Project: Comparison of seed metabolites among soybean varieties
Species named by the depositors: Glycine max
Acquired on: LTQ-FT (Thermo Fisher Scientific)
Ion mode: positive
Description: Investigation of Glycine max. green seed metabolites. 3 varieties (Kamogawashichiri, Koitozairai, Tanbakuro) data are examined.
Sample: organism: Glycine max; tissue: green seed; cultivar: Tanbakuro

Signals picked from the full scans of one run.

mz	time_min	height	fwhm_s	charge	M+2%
380.027	34.77	9.6e2	108	-	-
923.145	34.80	1.4e3	19	-	-
1069.559	34.88	1.5e3	29	-	-
1139.572	34.88	1.3e3	43	-	-
780.567	34.88	1.1e3	17	-	-
1039.547	34.92	3.4e3	12	1	-
469.354	34.92	3.0e3	53	1	-
559.343	34.92	1.3e3	82	-	-
694.453	34.92	1.2e3	32	-	-
357.252	34.92	1.0e3	23	-	-
811.389	34.92	8.7e2	17	-	-
379.031	34.92	7.7e2	29	-	-
716.523	34.96	5.5e3	48	-	-
685.449	34.96	1.2e3	27	-	-
610.234	34.96	7.9e2	14	-	-
378.038	35.00	3.2e3	18	-	-
357.273	35.00	1.0e3	30	-	-
376.054	35.00	8.3e2	15	-	-
810.942	35.04	2.0e3	55	-	-
714.454	35.04	1.2e3	20	-	-
971.521	35.08	4.4e3	13	1	-
476.262	35.08	2.1e3	15	-	-
1102.788	35.08	1.2e3	83	-	-
810.387	35.08	1.1e3	19	2	-
1119.818	35.12	1.9e3	84	-	-
1119.781	35.12	1.9e3	89	-	-
378.016	35.16	2.4e3	35	-	-
711.497	35.16	2.1e3	32	-	-
754.503	35.16	1.3e3	78	-	-
710.475	35.16	1.2e3	53	-	-
235.187	35.16	1.1e3	48	-	-
1119.557	35.16	7.4e2	20	-	-
714.468	35.21	1.3e3	22	-	-
714.483	35.25	4.2e3	211	-	-
378.039	35.25	3.1e3	15	-	-
304.634	35.25	2.0e3	288	-	-
1139.558	35.25	1.2e3	18	-	-
703.511	35.29	1.4e3	44	-	-
810.326	35.29	1.4e3	70	-	-
782.573	35.29	1.3e3	30	-	-
1123.554	35.29	9.9e2	27	-	-
811.375	35.29	7.7e2	25	-	-
378.016	35.33	2.5e3	42	-	-
376.019	35.33	2.3e3	31	-	-
810.851	35.33	8.4e2	53	-	-
446.757	35.37	2.9e3	12	-	-
1101.642	35.37	1.7e3	31	-	-
188.017	35.37	1.3e3	87	-	-
893.308	35.37	1.0e3	12	-	-
1123.734	35.37	1.0e3	23	-	-
189.015	35.37	9.1e2	21	-	-
715.522	35.41	3.3e3	120	-	-
761.449	35.41	2.1e3	14	-	-
743.438	35.41	1.9e3	9	-	-
447.247	35.41	1.6e3	12	-	-
910.491	35.41	1.6e3	9	-	-
810.394	35.41	1.4e3	75	-	-
716.541	35.41	1.3e3	37	-	-
446.746	35.45	4.4e3	12	2	-
894.022	35.45	4.1e3	17	-	-
714.530	35.45	2.9e3	142	-	-
1118.639	35.45	2.3e3	100	-	-
626.280	35.45	1.8e3	41	-	-
446.714	35.45	1.7e3	12	-	-
446.719	35.45	1.5e3	9	-	-
717.561	35.45	1.3e3	136	-	-
714.625	35.45	1.2e3	58	-	-
893.262	35.45	1.2e3	12	3	-
376.011	35.45	9.8e2	46	-	-
715.486	35.49	2.2e3	127	-	-
810.828	35.49	1.1e3	134	-	-
1120.757	35.53	1.9e3	26	-	-
714.606	35.53	1.5e3	49	-	-
198.185	35.53	1.2e3	55	-	-
798.565	35.53	1.1e3	16	-	-
780.514	35.53	9.5e2	9	-	-
780.471	35.53	8.9e2	26	-	-
598.307	35.57	4.6e3	9	-	-
614.330	35.57	4.3e3	14	-	-
597.279	35.57	2.1e3	9	-	-
1009.502	35.61	5.4e3	12	-	-
715.471	35.61	8.9e2	21	-	-
391.284	35.64	2.8e3	30	-	-
1132.790	35.64	1.0e3	102	-	-
1118.773	35.68	2.6e3	23	-	-
1123.710	35.68	2.2e3	55	-	-
1139.739	35.68	1.1e3	12	-	-
476.287	35.72	2.0e3	12	-	-
715.591	35.72	1.9e3	142	-	-
236.185	35.72	1.8e3	16	-	-
1102.581	35.72	1.6e3	38	-	-
470.357	35.72	1.5e3	72	-	-
1123.597	35.72	1.4e3	38	-	-
1140.617	35.72	1.2e3	41	-	-
376.019	35.76	2.3e3	34	-	-
551.854	35.76	2.0e3	37	-	-
727.511	35.76	1.9e3	25	-	-
810.460	35.76	1.8e3	260	-	-
1119.641	35.76	1.8e3	53	-	-
1123.551	35.76	1.7e3	39	-	-
1132.649	35.76	1.2e3	19	-	-
811.375	35.76	1.0e3	23	-	-
1120.824	35.76	9.6e2	25	-	-
117.589	35.76	7.9e2	18	-	-
235.169	35.80	8.6e2	23	-	-
1140.745	35.80	7.6e2	16	-	-
391.285	35.84	1.8e3	12	-	-
1123.515	35.84	8.8e2	14	-	-
625.249	35.84	8.6e2	16	-	-
661.379	35.88	2.4e3	11	-	-
236.184	35.92	2.7e3	79	-	-
607.265	35.92	1.2e3	35	-	-
377.041	35.95	2.4e3	65	-	-
696.541	35.95	1.1e3	11	-	-
469.354	35.99	3.1e3	96	-	-
378.016	35.99	2.2e3	14	-	-
382.030	35.99	1.6e3	27	-	-
783.574	35.99	1.4e3	43	-	-
739.404	35.99	7.2e2	16	-	-
714.586	36.03	2.9e3	165	-	-
1147.758	36.03	1.8e3	37	-	-
1132.707	36.03	1.6e3	23	-	-
798.566	36.03	1.6e3	20	-	-
714.455	36.03	1.1e3	52	-	-
236.179	36.03	7.3e2	25	-	-
1059.574	36.07	3.4e3	11	1	-
714.468	36.07	1.4e3	73	-	-
610.260	36.07	1.2e3	55	-	-
609.320	36.07	9.4e2	25	-	-
711.460	36.07	9.2e2	16	-	-
608.393	36.10	2.4e3	43	-	-
541.281	36.10	2.2e3	36	-	-
369.245	36.10	1.9e3	48	-	-
1139.700	36.10	1.4e3	30	-	-
782.571	36.10	1.2e3	20	-	-
715.611	36.10	9.7e2	29	-	-
728.524	36.14	1.6e3	45	-	-
1101.824	36.14	1.0e3	9	-	-
811.444	36.14	9.7e2	37	-	-
1119.556	36.14	9.4e2	57	-	-
796.549	36.14	9.3e2	16	-	-
1123.509	36.14	7.2e2	20	-	-
714.572	36.18	3.5e3	142	-	-
357.268	36.18	1.6e3	138	-	-
700.492	36.18	1.2e3	9	-	-
780.604	36.18	8.2e2	20	-	-
551.352	36.22	2.9e3	40	-	-
811.465	36.22	1.0e3	45	-	-
1118.776	36.25	3.6e3	42	-	-
378.015	36.25	2.5e3	11	-	-
810.440	36.25	2.4e3	22	-	-
376.019	36.25	2.0e3	16	-	-
810.393	36.25	1.6e3	79	-	-
1123.760	36.25	1.1e3	9	-	-
376.054	36.25	9.4e2	78	-	-
780.568	36.29	1.9e3	18	-	-
1142.661	36.29	1.8e3	23	-	-
1118.859	36.29	1.2e3	43	-	-
1139.561	36.29	1.1e3	43	-	-
685.446	36.29	1.0e3	13	-	-
609.255	36.33	3.9e3	270	-	-
715.575	36.33	3.1e3	138	1	-
1123.708	36.33	2.2e3	25	1	-
778.539	36.33	1.5e3	58	-	-
625.291	36.33	1.3e3	29	-	-
714.624	36.33	1.0e3	18	-	-
810.350	36.37	1.2e3	162	-	-
559.343	36.37	1.2e3	16	-	-
266.233	36.40	2.1e3	143	-	-
1102.580	36.40	1.2e3	60	-	-
1101.868	36.40	8.9e2	18	-	-
710.475	36.44	1.9e3	9	-	-
1120.757	36.44	1.8e3	18	-	-
1119.693	36.48	2.8e3	18	-	-
1119.779	36.48	2.0e3	73	-	-
611.288	36.48	1.3e3	51	-	-
1124.594	36.48	8.2e2	40	-	-
782.571	36.52	1.8e3	13	-	-
559.353	36.52	1.4e3	107	-	-
1102.537	36.52	1.3e3	87	-	-
378.050	36.52	9.4e2	22	-	-
685.448	36.52	7.4e2	13	-	-
425.266	36.55	3.3e3	18	-	-
609.268	36.55	2.1e3	54	-	-
1121.736	36.55	1.9e3	16	-	-
357.268	36.55	1.4e3	22	-	-
810.851	36.55	1.1e3	13	-	-
1101.830	36.55	8.4e2	22	-	-
378.016	36.59	2.4e3	33	-	-
1120.692	36.59	2.0e3	33	-	-
1118.551	36.59	1.3e3	97	-	-
608.273	36.59	1.3e3	25	-	-
696.542	36.63	1.5e3	16	-	-
810.827	36.63	1.4e3	59	-	-
811.376	36.63	1.1e3	22	-	-
700.491	36.66	1.5e3	60	-	-
1102.647	36.66	1.2e3	48	-	-
1134.749	36.70	2.7e3	134	-	-
198.185	36.70	1.2e3	16	-	-
609.320	36.70	1.0e3	22	-	-
